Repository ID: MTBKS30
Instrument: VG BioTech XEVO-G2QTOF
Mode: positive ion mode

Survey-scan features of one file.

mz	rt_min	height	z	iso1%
181.156	7.37	1.1e2	-	-
169.979	7.38	3.5e2	-	-
131.534	7.38	2.2e2	-	-
253.213	7.38	2.1e2	-	-
111.526	7.38	1.5e2	-	-
453.265	7.39	3.3e2	1	17
111.521	7.39	3.0e2	-	-
141.984	7.39	1.4e2	-	-
154.989	7.39	1.4e2	-	-
113.014	7.39	1.2e2	-	-
311.198	7.39	2.1e2	-	-
199.170	7.39	1.4e2	-	-
163.036	7.40	2.4e2	-	-
142.122	7.40	2.0e2	-	-
251.201	7.40	1.2e2	-	-
195.993	7.40	1.4e2	-	-
190.961	7.41	1.4e2	-	-
94.045	7.41	1.1e2	-	-
149.929	7.42	1.2e2	-	-
153.127	7.45	3.3e2	-	-
188.957	7.45	1.5e2	-	-
325.021	7.45	1.4e2	-	-
130.964	7.45	1.3e2	-	-
139.988	7.46	3.1e2	-	-
91.502	7.46	1.5e2	-	-
253.219	7.46	1.3e2	-	-
181.041	7.46	1.3e2	-	-
185.155	7.47	1.6e2	-	-
165.983	7.47	1.3e2	-	-
195.996	7.47	1.4e2	-	-
131.533	7.47	1.1e2	-	-
90.504	7.48	3.2e2	-	-
128.948	7.48	1.8e2	-	-
186.956	7.48	1.5e2	-	-
181.163	7.48	1.4e2	-	-
141.985	7.48	1.3e2	-	-
387.184	7.50	1.8e2	-	-
223.984	7.50	1.6e2	-	-
186.983	7.50	1.5e2	-	-
102.034	7.51	2.1e2	-	-
